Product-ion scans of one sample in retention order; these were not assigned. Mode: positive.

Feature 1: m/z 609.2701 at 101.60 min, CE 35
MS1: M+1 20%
Peak m/z: 476.3309, 531.3543, 548.4051, 549.3940, 590.7327, 591.3912
norm. int.: 8, 80, 24, 100, 8, 48

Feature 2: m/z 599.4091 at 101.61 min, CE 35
Peak m/z: 180.9117, 209.2126, 221.1420, 247.1593, 285.1950, 299.3502, 313.1500, 315.3647, 353.3087, 365.4001, 371.3337, 373.3588, 377.2026, 391.3738, 425.4333, 429.3397, 431.3651, 499.3521, 506.5209, 507.5518, 523.4424, 539.6246, 541.4373, 553.4466, 563.5496, 571.4184, 580.6124, 581.4916
norm. int.: 8, 8, 33, 7, 7, 13, 7, 8, 8, 11, 11, 9, 13, 14, 10, 8, 14, 7, 13, 37, 11, 8, 10, 9, 35, 7, 50, 100

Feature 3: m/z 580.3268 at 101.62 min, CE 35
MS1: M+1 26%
Peak m/z: 215.1375, 287.1738, 299.2761, 309.0540, 349.1968, 360.1129, 371.2928, 377.3696, 408.4080, 435.4604, 450.3133, 463.3806, 477.5381, 479.4997, 481.2255, 487.4952, 495.7899, 505.3292, 506.4194, 507.5201, 520.5192, 521.4772, 533.5081, 537.5853, 538.4708, 543.6249, 561.5809, 562.6312
norm. int.: 10, 10, 11, 17, 20, 10, 10, 12, 12, 22, 11, 11, 22, 11, 12, 26, 12, 27, 16, 14, 31, 23, 14, 18, 11, 18, 100, 30

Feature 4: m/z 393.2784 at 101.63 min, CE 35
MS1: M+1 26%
Peak m/z: 145.0105, 157.1617, 159.1334, 161.0286, 169.1362, 173.0991, 175.1526, 183.1624, 187.1834, 197.2234, 201.0999, 209.1559, 211.0494, 213.1153, 223.2686, 225.2842, 235.1620, 239.1779, 253.1718, 265.2214, 271.2715, 283.2321, 293.2333, 301.2754, 319.2837, 347.3604, 374.3384, 375.3441
norm. int.: 19, 24, 17, 15, 11, 13, 15, 10, 11, 14, 11, 15, 13, 11, 13, 10, 21, 11, 34, 19, 10, 11, 11, 15, 11, 11, 18, 100

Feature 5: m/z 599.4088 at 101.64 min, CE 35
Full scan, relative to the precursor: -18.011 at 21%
Peak m/z: 193.0603, 221.0998, 233.1438, 235.2851, 249.2967, 275.3096, 285.3501, 291.2529, 371.2076, 373.2899, 377.3698, 391.4292, 392.9042, 413.1804, 419.4582, 431.4498, 506.4095, 507.4930, 523.2872, 525.4866, 526.8701, 539.2330, 541.3703, 556.0535, 563.6296, 571.3716, 580.7213, 581.4946
norm. int.: 9, 23, 8, 8, 11, 8, 9, 25, 9, 9, 19, 19, 7, 8, 8, 12, 13, 36, 13, 10, 7, 16, 7, 8, 25, 7, 82, 100

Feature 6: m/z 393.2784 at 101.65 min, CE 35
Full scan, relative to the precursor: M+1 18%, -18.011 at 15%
Peak m/z: 145.1242, 157.0448, 159.1636, 161.1214, 169.0225, 171.0403, 173.2256, 175.1322, 183.1628, 187.0467, 195.1702, 197.1847, 209.2330, 211.2436, 223.2296, 225.2220, 235.1936, 239.2064, 253.2119, 265.2521, 271.1283, 281.1385, 283.2561, 301.3450, 319.2480, 357.4194, 374.2277, 375.3348
norm. int.: 23, 27, 20, 12, 18, 13, 13, 18, 14, 13, 13, 14, 19, 11, 10, 17, 20, 20, 42, 16, 11, 11, 13, 15, 12, 14, 24, 100

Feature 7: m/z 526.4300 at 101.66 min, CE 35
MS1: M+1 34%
Peak m/z: 247.1545, 256.1875, 271.7927, 272.9350, 297.7304, 314.7473, 327.2074, 354.2206, 370.1024, 373.6826, 393.0366, 394.3215, 398.2172, 413.3341, 423.2878, 426.4048, 428.3173, 441.1815, 442.5330, 451.1140, 468.5646, 469.5554, 470.4471, 480.1234, 498.3078, 499.5739, 508.6205, 509.4871
norm. int.: 4, 7, 9, 7, 6, 10, 100, 6, 5, 4, 11, 75, 5, 11, 5, 17, 16, 11, 7, 5, 7, 13, 7, 4, 15, 8, 67, 28

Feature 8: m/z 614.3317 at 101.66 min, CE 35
Peak m/z: 282.3539, 283.1331, 307.3417, 319.2621, 353.2221, 357.3121, 381.1535, 455.3236, 461.7292, 463.7706, 464.5437, 474.6609, 483.4741, 485.3798, 521.4277, 522.3206, 539.4126, 552.5751, 553.7467, 554.7531, 555.6153, 567.1852, 568.1386, 577.5489, 582.0148, 595.5400, 596.5367, 599.2083
norm. int.: 5, 5, 8, 6, 6, 6, 4, 5, 6, 16, 6, 8, 6, 5, 15, 7, 8, 5, 7, 5, 6, 7, 8, 13, 6, 100, 40, 9

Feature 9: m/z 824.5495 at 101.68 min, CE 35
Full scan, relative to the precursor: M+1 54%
Peak m/z: 300.1902, 335.2698, 485.1580, 497.2211, 498.5776, 508.4095, 511.4624, 513.5768, 520.5850, 527.2995, 542.7537, 567.9055, 571.3171, 635.9548, 651.2048, 652.7634, 660.2988, 661.5788, 690.5151, 739.4516, 740.6852, 765.6396, 766.6931, 778.4536, 780.2280, 787.6501, 805.6929, 806.6463
norm. int.: 5, 5, 6, 6, 5, 6, 5, 5, 6, 7, 6, 5, 5, 6, 10, 7, 18, 100, 7, 6, 7, 6, 6, 5, 11, 6, 20, 18

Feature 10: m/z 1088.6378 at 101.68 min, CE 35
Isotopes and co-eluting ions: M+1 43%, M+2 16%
Peak m/z: 313.3120, 444.5171, 496.4605, 525.4354, 594.4790, 613.5979, 655.7458, 672.4818, 790.8560, 817.8336, 829.6594, 889.7196, 915.5756, 916.6637, 929.9822, 938.3298, 939.5820, 945.8240, 953.2739, 956.5232, 962.1053, 1001.4893, 1028.0232, 1042.0391, 1069.9280, 1070.8953, 1071.6188, 1072.2200
norm. int.: 30, 26, 22, 100, 17, 26, 15, 27, 19, 20, 23, 24, 17, 29, 21, 42, 21, 18, 25, 31, 37, 41, 35, 48, 32, 94, 23, 21

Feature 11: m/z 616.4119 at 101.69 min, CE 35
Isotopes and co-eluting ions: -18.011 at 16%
Peak m/z: 209.0285, 221.1343, 283.3096, 285.3332, 287.2870, 305.1960, 313.3704, 315.6882, 353.3542, 356.8375, 366.3018, 416.1990, 431.4461, 505.1083, 517.4375, 523.4394, 555.7961, 557.3660, 558.2894, 559.5574, 571.3495, 579.5042, 580.6362, 583.5501, 586.5285, 597.4554, 598.3566, 598.9813
norm. int.: 6, 13, 5, 5, 8, 5, 5, 6, 5, 5, 7, 5, 5, 8, 7, 22, 7, 20, 8, 8, 5, 19, 7, 5, 7, 100, 32, 6

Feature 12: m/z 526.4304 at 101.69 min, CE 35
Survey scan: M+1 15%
Peak m/z: 264.1132, 327.2122, 368.1611, 373.3984, 393.3201, 394.2419, 453.6580, 467.9612, 480.4075, 499.2956, 507.6823, 508.7139, 509.4309
norm. int.: 6, 100, 5, 10, 13, 22, 5, 5, 7, 12, 7, 58, 53

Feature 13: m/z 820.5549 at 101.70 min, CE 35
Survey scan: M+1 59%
Peak m/z: 364.3640, 367.3032, 427.4320, 433.5154, 469.2409, 490.3949, 492.0123, 498.0515, 517.4634, 552.6230, 567.5454, 583.3954, 607.7004, 647.6127, 664.6453, 668.6465, 671.8898, 689.6258, 715.6434, 761.7365, 770.6103, 773.8428, 774.7769, 776.6777, 777.7109, 801.0134, 802.6768, 803.6761
norm. int.: 21, 22, 19, 21, 30, 53, 23, 39, 42, 47, 19, 41, 33, 38, 31, 23, 31, 23, 23, 38, 51, 23, 23, 20, 27, 41, 100, 27

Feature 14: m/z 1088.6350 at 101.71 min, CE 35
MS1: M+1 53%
Peak m/z: 401.0258, 407.2305, 567.2874, 639.8850, 661.0258, 724.8577, 780.4611, 809.7262, 817.9430, 827.8623, 860.1202, 865.8549, 875.9576, 900.5870, 927.5427, 939.7937, 985.7202, 1016.9175, 1027.7861, 1029.1071, 1039.2747, 1043.5433, 1044.9570, 1052.0833, 1053.3186, 1061.7578, 1069.9656, 1070.9795
norm. int.: 25, 29, 26, 23, 42, 23, 47, 31, 21, 40, 35, 98, 47, 20, 20, 30, 23, 47, 32, 100, 23, 30, 41, 22, 21, 25, 93, 81

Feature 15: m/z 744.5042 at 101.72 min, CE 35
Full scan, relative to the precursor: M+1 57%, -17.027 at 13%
Peak m/z: 239.1553, 241.0370, 253.2442, 294.0854, 463.8182, 467.5403, 471.5347, 473.4702, 508.6163, 546.5923, 567.5463, 571.4048, 609.0120, 610.5100, 654.3916, 655.8830, 656.9197, 659.2180, 683.7519, 684.8000, 687.8221, 698.7696, 701.0526, 709.6567, 715.9653, 717.6274, 726.4210, 727.2663
norm. int.: 29, 26, 31, 20, 14, 34, 19, 24, 21, 35, 15, 22, 27, 15, 27, 45, 26, 14, 48, 14, 31, 15, 31, 21, 34, 48, 63, 100

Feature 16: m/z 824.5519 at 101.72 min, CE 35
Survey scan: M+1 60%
Peak m/z: 351.2939, 455.6658, 496.3713, 529.4376, 560.6509, 570.6194, 578.4596, 595.7939, 615.8091, 625.1081, 626.2129, 631.5269, 657.0679, 659.1528, 661.5835, 667.1105, 709.8450, 735.9142, 753.6260, 763.6479, 764.9671, 777.4733, 778.7542, 781.5868, 787.0407, 795.8984, 805.6298, 806.6290
norm. int.: 9, 9, 9, 15, 10, 9, 8, 13, 10, 10, 11, 11, 9, 13, 100, 11, 13, 15, 14, 17, 14, 9, 18, 10, 13, 9, 21, 23

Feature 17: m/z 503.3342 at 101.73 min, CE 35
Peak m/z: 211.0490, 235.0492, 237.2958, 253.0768, 306.2412, 331.3925, 363.8329, 370.1905, 373.1315, 393.3050, 401.7086, 403.4966, 411.6585, 414.3177, 433.3342, 443.2870, 445.4637, 446.4307, 456.5379, 459.8222, 466.3896, 470.3840, 471.4148, 475.4366, 476.5152, 484.3864, 485.4984, 488.3228
norm. int.: 9, 17, 6, 11, 7, 10, 8, 8, 8, 15, 8, 12, 6, 6, 12, 12, 29, 9, 9, 7, 14, 6, 10, 10, 21, 33, 100, 7

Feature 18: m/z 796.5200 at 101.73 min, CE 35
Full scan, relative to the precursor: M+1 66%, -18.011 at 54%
Peak m/z: 284.0867, 342.3732, 437.2895, 487.4086, 515.4327, 543.4308, 545.7162, 556.6136, 559.4573, 566.3047, 569.8491, 572.3184, 580.7842, 612.4745, 623.7500, 628.7566, 633.9481, 641.6677, 666.5212, 696.5072, 706.6650, 708.6302, 737.8655, 740.5975, 750.1846, 760.3465, 777.7535, 778.7984
norm. int.: 27, 32, 37, 19, 33, 27, 25, 58, 71, 27, 38, 48, 28, 39, 36, 26, 42, 21, 32, 19, 62, 22, 54, 32, 100, 26, 86, 66

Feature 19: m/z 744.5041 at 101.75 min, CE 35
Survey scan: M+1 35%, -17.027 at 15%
Peak m/z: 239.0568, 241.0492, 251.2016, 310.2921, 312.3299, 390.2225, 419.1317, 449.0969, 463.3646, 467.5258, 491.3130, 501.8318, 507.4323, 508.5728, 540.6014, 545.5945, 567.4185, 569.4738, 571.3033, 625.8076, 654.3668, 684.4797, 685.5075, 698.5293, 712.1936, 725.9212, 726.5983, 728.3967
norm. int.: 30, 37, 26, 21, 19, 15, 26, 30, 17, 24, 73, 16, 36, 26, 15, 14, 19, 20, 33, 100, 24, 16, 36, 23, 19, 59, 33, 28

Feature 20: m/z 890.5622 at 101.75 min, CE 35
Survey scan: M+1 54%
Peak m/z: 334.2441, 351.8322, 464.4117, 490.1300, 493.3214, 494.9731, 529.1385, 547.4691, 548.3519, 576.6716, 579.2900, 595.5283, 699.5834, 718.5333, 731.8749, 755.5612, 760.8450, 789.5513, 801.5197, 825.6039, 829.7150, 831.6246, 841.1208, 843.7657, 853.8211, 854.8736, 871.6400, 872.6645
norm. int.: 19, 16, 16, 15, 34, 15, 18, 17, 15, 14, 19, 15, 18, 16, 28, 45, 17, 23, 21, 16, 36, 41, 15, 35, 21, 18, 100, 56

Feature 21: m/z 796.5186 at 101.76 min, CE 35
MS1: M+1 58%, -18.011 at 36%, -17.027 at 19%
Peak m/z: 315.1525, 447.2925, 470.3775, 473.4805, 484.4588, 487.5901, 494.4562, 515.5794, 568.7639, 602.5079, 606.9064, 613.4457, 614.4219, 615.6961, 623.9343, 625.8569, 637.8624, 645.7116, 697.3979, 702.2233, 706.2169, 734.6375, 735.9559, 737.7261, 750.6349, 754.1262, 777.7923, 778.6524
norm. int.: 20, 25, 56, 31, 40, 30, 21, 39, 22, 26, 22, 100, 93, 41, 33, 36, 24, 21, 24, 32, 68, 27, 21, 44, 89, 37, 31, 69

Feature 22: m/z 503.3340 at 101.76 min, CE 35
Peak m/z: 167.1227, 221.0312, 223.1836, 243.3059, 268.9162, 318.3109, 347.2358, 353.1382, 358.3633, 382.2426, 403.3289, 415.2250, 419.3193, 428.0635, 429.4061, 430.7926, 440.8539, 446.3523, 447.2117, 456.5346, 457.5352, 458.5213, 467.3383, 471.9810, 475.3123, 485.4044, 486.2225, 489.3577
norm. int.: 15, 13, 12, 16, 15, 11, 10, 15, 12, 12, 25, 33, 11, 13, 11, 12, 12, 14, 11, 13, 31, 17, 33, 11, 13, 100, 23, 13

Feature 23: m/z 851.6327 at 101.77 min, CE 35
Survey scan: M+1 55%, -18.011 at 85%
Peak m/z: 277.3403, 317.2855, 457.5425, 479.4638, 482.6506, 527.5236, 539.3835, 547.4350, 569.4414, 643.5628, 687.3663, 699.7513, 700.3787, 702.1005, 715.9944, 717.6675, 721.6476, 727.7739, 728.7643, 764.4847, 765.6705, 767.5289, 777.5226, 791.8651, 793.3928, 807.8646, 832.7460, 833.5983
norm. int.: 14, 20, 24, 15, 16, 20, 19, 19, 11, 14, 13, 30, 12, 15, 36, 30, 12, 19, 11, 11, 15, 14, 24, 13, 12, 19, 100, 60

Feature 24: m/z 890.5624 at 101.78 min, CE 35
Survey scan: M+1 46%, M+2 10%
Peak m/z: 463.7424, 516.5358, 533.8901, 554.2996, 565.4668, 578.1400, 579.7003, 591.3819, 595.8325, 603.4600, 611.9417, 617.1927, 636.6953, 653.6498, 663.3469, 717.5806, 725.7385, 753.8315, 755.5881, 775.8385, 788.7192, 814.4858, 829.6553, 833.0356, 843.3774, 871.8135, 872.7900, 873.7885
norm. int.: 19, 20, 14, 23, 16, 18, 17, 34, 13, 31, 22, 13, 16, 25, 16, 52, 18, 30, 21, 19, 20, 52, 35, 14, 29, 100, 28, 19

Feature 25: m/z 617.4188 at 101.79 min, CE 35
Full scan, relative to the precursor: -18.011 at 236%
Peak m/z: 220.9613, 237.2350, 286.3407, 325.1644, 347.3362, 351.4301, 358.1707, 381.1648, 445.5374, 483.5256, 506.5743, 515.5665, 523.6163, 524.3804, 525.5286, 530.2354, 542.3867, 556.4012, 558.5479, 559.6494, 571.3267, 573.2899, 580.4692, 581.5670, 598.5432, 599.4935, 600.3143, 601.0833
norm. int.: 7, 8, 10, 7, 7, 8, 7, 9, 9, 7, 12, 7, 7, 10, 16, 9, 7, 8, 13, 19, 8, 10, 14, 11, 100, 62, 8, 9

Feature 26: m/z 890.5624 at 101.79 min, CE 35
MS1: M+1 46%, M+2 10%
Peak m/z: 373.2092, 453.4003, 527.5373, 540.4466, 577.3979, 593.5339, 629.6451, 639.4573, 672.5708, 691.5997, 703.0524, 736.5378, 742.6335, 746.6917, 757.1804, 761.5132, 764.5439, 765.4952, 777.8568, 790.8625, 807.5021, 833.9548, 837.4943, 846.1014, 855.0620, 855.7279, 873.1656, 873.9348
norm. int.: 8, 7, 17, 7, 8, 10, 8, 14, 9, 15, 7, 9, 8, 12, 16, 8, 10, 8, 11, 13, 12, 12, 10, 13, 59, 89, 100, 22

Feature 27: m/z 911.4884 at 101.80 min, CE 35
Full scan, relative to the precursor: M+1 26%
Peak m/z: 747.4827, 867.6451
norm. int.: 5, 100

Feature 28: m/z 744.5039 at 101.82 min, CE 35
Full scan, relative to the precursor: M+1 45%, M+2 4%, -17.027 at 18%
Peak m/z: 211.0890, 493.4185, 496.9958, 527.4550, 541.5786, 581.5091, 583.6133, 587.7949, 595.7684, 619.4443, 685.5991, 687.5440, 709.8183, 715.5247, 727.4958
norm. int.: 5, 6, 5, 8, 5, 6, 100, 4, 5, 7, 9, 8, 10, 5, 35

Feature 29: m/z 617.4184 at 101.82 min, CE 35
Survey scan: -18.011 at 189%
Peak m/z: 195.2189, 219.2016, 223.0831, 287.1168, 291.2030, 311.1075, 312.2232, 317.3389, 349.3893, 357.4427, 364.3996, 372.6552, 388.4227, 399.7935, 447.0582, 457.5312, 472.3950, 524.4377, 525.4981, 555.3647, 558.4303, 559.6183, 573.6028, 580.5802, 581.5744, 598.4954, 599.4236, 609.0735
norm. int.: 12, 6, 6, 13, 6, 7, 7, 7, 6, 7, 7, 7, 9, 7, 6, 10, 8, 24, 22, 18, 16, 9, 7, 21, 6, 100, 68, 7

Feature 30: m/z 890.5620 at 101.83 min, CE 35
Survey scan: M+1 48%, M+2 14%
Peak m/z: 359.3106, 401.1669, 445.6550, 527.6297, 545.7125, 559.7438, 567.5079, 637.6322, 639.5637, 641.7997, 647.3362, 691.5604, 708.8010, 727.6068, 757.7363, 759.3834, 770.7268, 775.5886, 779.4634, 790.9109, 792.8292, 816.2967, 829.1597, 830.6804, 855.4626, 856.5285, 872.7027, 873.7585
norm. int.: 7, 10, 15, 10, 9, 9, 7, 12, 8, 7, 7, 20, 14, 8, 17, 8, 8, 8, 7, 11, 9, 10, 12, 22, 100, 7, 29, 54

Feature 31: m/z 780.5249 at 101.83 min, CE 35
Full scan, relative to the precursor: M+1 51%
Peak m/z: 242.9452, 334.2391, 360.9399, 365.3831, 416.4806, 441.6853, 488.3984, 500.8464, 515.5468, 527.5923, 532.7326, 535.7476, 539.5760, 613.4332, 616.1152, 616.7797, 635.6756, 646.1120, 663.6020, 664.6075, 668.4772, 677.3829, 697.3591, 701.9011, 724.2603, 734.6370, 761.9301, 762.7000
norm. int.: 27, 37, 25, 47, 19, 25, 21, 22, 30, 33, 48, 23, 62, 36, 48, 37, 27, 49, 44, 23, 43, 27, 26, 38, 26, 55, 43, 100

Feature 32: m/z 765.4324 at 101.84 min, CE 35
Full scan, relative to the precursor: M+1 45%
Peak m/z: 295.0700, 315.1539, 319.1071, 391.1429, 445.3376, 449.6806, 480.4848, 481.8729, 557.5359, 577.1870, 586.3775, 595.1859, 601.5389, 621.6083, 631.7297, 653.4297, 677.4520, 704.2305, 705.6649, 706.5336, 707.4576, 719.8632, 721.6310, 722.7009, 728.8856, 734.8499, 746.7711, 747.8654
norm. int.: 6, 12, 17, 8, 20, 8, 19, 10, 7, 17, 11, 7, 100, 14, 6, 8, 8, 12, 11, 14, 28, 20, 10, 19, 12, 7, 31, 17

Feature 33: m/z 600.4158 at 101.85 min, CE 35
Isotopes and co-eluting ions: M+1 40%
Peak m/z: 197.0671, 207.2002, 209.1620, 221.1850, 223.2436, 233.1100, 237.2259, 247.1449, 255.3195, 261.2641, 275.2281, 281.3522, 291.2679, 299.3738, 313.2772, 327.2350, 352.2358, 359.3674, 365.2775, 377.4432, 391.3423, 431.4282, 507.4178, 508.4435, 563.4749, 564.5192, 581.4436, 582.5046
norm. int.: 8, 8, 11, 29, 8, 10, 9, 10, 8, 10, 9, 8, 14, 12, 12, 8, 10, 9, 17, 11, 13, 12, 46, 12, 15, 17, 100, 41

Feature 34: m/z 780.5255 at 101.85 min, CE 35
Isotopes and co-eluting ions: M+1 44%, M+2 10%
Peak m/z: 330.8412, 338.3135, 395.2173, 423.4037, 439.2170, 449.8171, 473.7702, 505.2762, 514.5740, 523.5263, 555.7250, 569.7025, 613.5918, 620.7651, 625.4698, 633.5292, 670.7879, 692.9041, 702.7999, 720.7178, 721.5505, 722.5226, 723.6530, 733.2757, 734.4348, 752.6387, 762.8937, 763.5293
norm. int.: 20, 27, 17, 18, 32, 93, 39, 28, 60, 52, 23, 19, 18, 23, 41, 19, 21, 25, 41, 27, 27, 89, 22, 23, 41, 42, 100, 89

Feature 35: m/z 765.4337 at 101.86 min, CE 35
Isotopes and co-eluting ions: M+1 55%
Peak m/z: 309.3412, 396.9419, 433.8414, 445.4315, 463.5049, 486.2383, 513.2526, 560.7682, 575.8344, 579.9383, 587.7002, 600.7407, 601.4604, 629.6351, 630.7952, 696.5593, 703.4507, 704.7867, 706.3127, 719.6184, 728.5717, 729.8676, 731.5693, 735.7923, 746.8245, 747.6964, 748.4895, 749.4728
norm. int.: 6, 5, 9, 6, 5, 6, 10, 10, 13, 7, 6, 8, 96, 6, 6, 5, 6, 5, 5, 7, 8, 11, 6, 8, 100, 32, 6, 7

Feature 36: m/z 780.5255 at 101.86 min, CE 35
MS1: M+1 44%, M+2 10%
Peak m/z: 271.1765, 331.3239, 361.4299, 374.3974, 427.4906, 482.1719, 491.5901, 552.4562, 555.4106, 576.1736, 579.5175, 599.3081, 602.6536, 613.5759, 617.6188, 623.1769, 635.3060, 636.0170, 639.2610, 647.3268, 669.4069, 681.6593, 692.6880, 709.7109, 717.7620, 723.5141, 739.9437, 763.2422
norm. int.: 9, 6, 8, 11, 5, 5, 5, 5, 8, 9, 4, 12, 10, 7, 100, 7, 7, 7, 5, 8, 8, 7, 9, 12, 11, 8, 10, 24

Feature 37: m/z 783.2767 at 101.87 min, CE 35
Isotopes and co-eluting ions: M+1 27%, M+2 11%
Peak m/z: 434.4072, 443.6746, 463.2151, 473.2986, 483.5336, 491.3446, 519.4874, 529.3968, 533.4385, 575.5087, 579.3865, 593.5380, 599.7086, 600.6354, 611.5434, 618.4797, 619.3691, 620.4023, 626.0146, 635.3037, 640.6403, 649.8080, 663.3708, 671.5893, 695.7432, 739.4949, 765.4334, 766.3086
norm. int.: 10, 10, 11, 13, 11, 100, 20, 10, 39, 13, 13, 10, 10, 19, 10, 45, 49, 21, 10, 83, 11, 13, 11, 14, 15, 13, 100, 15

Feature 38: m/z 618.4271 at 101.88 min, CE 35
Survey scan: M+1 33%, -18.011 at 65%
Peak m/z: 207.2573, 209.0403, 221.2013, 223.2375, 224.9675, 281.1852, 287.1866, 301.3369, 311.3304, 317.1545, 325.1529, 333.3621, 352.3020, 365.1310, 378.3395, 390.8886, 445.3380, 483.1123, 507.4127, 525.4091, 526.5719, 543.5438, 559.5714, 581.5206, 582.5182, 599.4760, 600.5084, 603.5161
norm. int.: 10, 5, 14, 4, 13, 6, 7, 7, 7, 7, 6, 6, 22, 11, 5, 7, 6, 5, 5, 100, 22, 5, 11, 21, 9, 97, 34, 5

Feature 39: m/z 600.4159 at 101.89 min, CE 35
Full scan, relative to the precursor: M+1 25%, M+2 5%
Peak m/z: 207.1256, 209.1303, 221.1093, 233.1299, 237.1540, 261.1922, 287.3029, 289.1830, 299.3597, 313.1990, 315.2885, 325.2927, 352.3203, 365.3110, 377.3096, 391.3429, 431.4224, 490.4716, 502.4467, 507.3519, 508.5034, 520.5223, 541.5194, 563.4924, 564.5936, 581.4507, 582.4742, 583.4338
norm. int.: 10, 11, 49, 13, 13, 12, 13, 10, 14, 11, 10, 16, 18, 13, 13, 21, 16, 9, 9, 53, 28, 22, 16, 28, 22, 100, 70, 12

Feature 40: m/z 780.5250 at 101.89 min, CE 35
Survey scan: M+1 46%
Peak m/z: 311.1408, 312.6863, 331.2135, 527.2107, 553.4926, 599.4702, 607.4329, 613.3557, 615.7408, 617.4931, 625.6890, 635.3793, 637.4778, 680.6736, 693.4435, 706.7046, 709.6861, 721.5471, 722.9959, 723.7733, 735.7283, 737.7352, 749.8884, 753.4008, 762.9994, 763.7030, 764.6883, 766.2176
norm. int.: 8, 6, 6, 10, 7, 31, 6, 13, 10, 100, 9, 8, 9, 5, 8, 7, 6, 28, 6, 6, 21, 9, 11, 10, 12, 38, 7, 10

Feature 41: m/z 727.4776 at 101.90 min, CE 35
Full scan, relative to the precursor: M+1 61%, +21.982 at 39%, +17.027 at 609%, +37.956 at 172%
Peak m/z: 241.1768, 259.3226, 260.0439, 271.1798, 277.2305, 295.1165, 337.3377, 360.9142, 369.6940, 471.4510, 473.2772, 490.4115, 491.5689, 509.5690, 525.4671, 527.5819, 543.5327, 555.4257, 559.7061, 567.2640, 589.7673, 681.7426, 683.6340, 695.3680, 697.3955, 709.0446, 709.8563, 710.4742
norm. int.: 15, 33, 17, 15, 97, 32, 11, 20, 13, 23, 15, 15, 35, 61, 15, 64, 31, 21, 15, 15, 12, 12, 13, 16, 15, 100, 58, 12

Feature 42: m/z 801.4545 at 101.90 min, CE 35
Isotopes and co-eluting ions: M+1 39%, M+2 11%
Peak m/z: 471.1871, 489.3754, 491.3116, 493.4239, 507.5065, 519.5010, 521.4898, 523.3641, 535.5492, 536.3480, 549.5115, 567.1982, 587.6529, 593.5322, 595.4380, 603.5385, 621.2488, 622.2204, 623.2212, 635.4627, 727.7084, 729.6954, 741.3402, 743.6319, 774.6779, 782.2607, 783.0156, 783.7911
norm. int.: 10, 10, 24, 29, 28, 24, 13, 100, 16, 10, 12, 20, 12, 17, 58, 16, 50, 19, 13, 15, 12, 13, 21, 36, 14, 16, 27, 87

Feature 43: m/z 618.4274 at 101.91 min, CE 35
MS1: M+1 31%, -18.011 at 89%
Peak m/z: 194.8712, 207.0146, 209.2390, 221.1646, 223.2438, 225.2558, 237.2253, 247.2485, 287.3087, 299.0895, 325.3393, 333.2219, 352.2253, 365.3036, 377.2363, 378.3439, 391.4625, 431.3391, 459.2750, 472.4310, 525.4014, 526.4309, 538.4675, 559.4029, 581.5435, 599.5042, 600.4725, 603.8583
norm. int.: 6, 9, 7, 31, 8, 12, 6, 6, 10, 11, 13, 7, 52, 17, 7, 10, 22, 6, 7, 9, 100, 28, 33, 8, 16, 78, 82, 7

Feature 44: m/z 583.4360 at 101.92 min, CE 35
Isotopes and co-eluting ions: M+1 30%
Peak m/z: 213.1924, 337.4041, 339.3905, 353.4151, 365.4102, 379.4359, 381.4332, 393.4227, 395.4392, 403.3998, 407.5015, 411.4033, 423.4925, 431.2800, 473.4734, 485.5002, 487.5187, 491.4608, 499.5576, 501.4484, 509.6037, 527.6157, 537.4501, 541.4267, 547.4573, 555.4811, 564.8215, 565.5757
norm. int.: 6, 6, 5, 5, 6, 5, 6, 5, 7, 9, 8, 4, 5, 5, 29, 5, 6, 74, 5, 7, 45, 10, 5, 4, 14, 5, 15, 100

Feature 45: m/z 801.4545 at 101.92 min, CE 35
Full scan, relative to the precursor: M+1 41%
Peak m/z: 425.4413, 486.3742, 491.2868, 493.5664, 507.3609, 519.5023, 520.5465, 521.3840, 522.3978, 523.2803, 535.4073, 541.2043, 545.3525, 567.3624, 593.4453, 595.3576, 611.6379, 622.0932, 622.7162, 639.6880, 688.6122, 741.7177, 743.5916, 744.5981, 759.4880, 765.3579, 782.5086, 783.7451
norm. int.: 13, 10, 11, 16, 31, 22, 13, 13, 31, 62, 22, 12, 10, 22, 9, 71, 10, 15, 11, 10, 15, 22, 9, 11, 9, 11, 87, 100

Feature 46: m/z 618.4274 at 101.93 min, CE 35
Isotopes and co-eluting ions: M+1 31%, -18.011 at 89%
Peak m/z: 207.0192, 221.2343, 299.2784, 300.7713, 310.3875, 311.2835, 325.1298, 352.3646, 365.3345, 373.9697, 378.3415, 389.3448, 391.3675, 410.4672, 460.3337, 472.3004, 501.4276, 524.9238, 525.7244, 526.6071, 538.4290, 557.5941, 560.4907, 582.5101, 583.5550, 600.6090, 601.5952, 603.6422
norm. int.: 5, 7, 8, 5, 5, 5, 8, 82, 30, 6, 8, 5, 24, 4, 4, 15, 5, 7, 8, 21, 37, 5, 6, 8, 7, 100, 19, 5

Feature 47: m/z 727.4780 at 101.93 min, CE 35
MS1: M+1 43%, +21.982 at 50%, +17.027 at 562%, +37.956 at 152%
Peak m/z: 214.7923, 227.0906, 229.1572, 277.2486, 295.3056, 303.3752, 337.2147, 411.4339, 417.8439, 429.4402, 457.2016, 486.8137, 491.5235, 509.3410, 527.3270, 543.6811, 555.4778, 563.5437, 591.1246, 619.5943, 641.7086, 644.0975, 661.4272, 673.3665, 674.0563, 696.7000, 709.3245, 710.0977
norm. int.: 14, 21, 11, 57, 15, 16, 10, 11, 21, 15, 16, 15, 23, 69, 17, 24, 25, 11, 11, 26, 20, 15, 20, 16, 16, 13, 100, 22

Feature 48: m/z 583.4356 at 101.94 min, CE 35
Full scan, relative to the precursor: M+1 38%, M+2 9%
Peak m/z: 209.0913, 241.2539, 283.2040, 325.3704, 339.3589, 353.3430, 367.4551, 379.3815, 381.2974, 391.4041, 393.4182, 407.4588, 421.4744, 435.5257, 463.3768, 473.5319, 481.4688, 490.7109, 491.4506, 499.5773, 509.4350, 513.4406, 527.5226, 529.4364, 537.4617, 547.5449, 555.5826, 565.4843
norm. int.: 4, 6, 5, 6, 5, 4, 5, 4, 9, 5, 7, 7, 5, 5, 6, 17, 4, 4, 69, 5, 31, 8, 8, 5, 4, 14, 4, 100

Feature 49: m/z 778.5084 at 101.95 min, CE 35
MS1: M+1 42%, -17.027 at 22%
Peak m/z: 257.1777, 324.9551, 437.4781, 472.3095, 497.9971, 505.5975, 510.3196, 543.5087, 545.8592, 547.5671, 553.2119, 555.4385, 567.7178, 594.3855, 609.3683, 669.6006, 678.2454, 694.7396, 696.8356, 697.8409, 706.0312, 706.7101, 719.7094, 733.4443, 741.5378, 755.9740, 759.5187, 760.9217
norm. int.: 51, 58, 80, 38, 43, 23, 36, 29, 32, 21, 74, 59, 38, 31, 30, 32, 46, 87, 32, 65, 65, 43, 83, 87, 31, 100, 88, 79

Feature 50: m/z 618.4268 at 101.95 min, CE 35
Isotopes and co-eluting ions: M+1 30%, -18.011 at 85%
Peak m/z: 221.0206, 289.3454, 307.2178, 309.2012, 311.2541, 352.3513, 365.1995, 377.3438, 389.4722, 391.4387, 392.4456, 417.7840, 423.3879, 432.3878, 475.3972, 525.3279, 526.4988, 538.3730, 557.2461, 559.3906, 560.5438, 561.5829, 582.5352, 583.5453, 584.7254, 587.2666, 600.5976, 601.6791
norm. int.: 23, 9, 10, 9, 14, 85, 33, 9, 12, 32, 10, 9, 8, 8, 12, 8, 41, 23, 13, 8, 15, 8, 19, 8, 8, 9, 100, 54

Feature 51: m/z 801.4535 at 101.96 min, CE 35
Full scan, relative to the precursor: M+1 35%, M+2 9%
Peak m/z: 331.3170, 437.3349, 491.3719, 519.5662, 523.3603, 535.4270, 536.3939, 545.7541, 546.4449, 551.3835, 565.1517, 567.5295, 568.4045, 593.6220, 594.5642, 595.4850, 596.4903, 617.3796, 621.2231, 622.4500, 623.4926, 663.1000, 742.7797, 753.1517, 758.3798, 759.4855, 783.8170, 784.8478
norm. int.: 13, 15, 9, 15, 100, 20, 12, 10, 10, 14, 10, 11, 19, 14, 23, 26, 51, 11, 13, 49, 42, 9, 17, 11, 23, 16, 63, 39

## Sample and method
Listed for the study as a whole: Petroselinum crispum, blank sample
Mass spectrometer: LTQ-FT (Thermo Fisher Scientific)
Run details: treatment: cultivation shelf grown; tissue: shoot; cultivar: Paramount; organism: Petroselinum crispum
Study: LC-MS analysis of parsley
Accession: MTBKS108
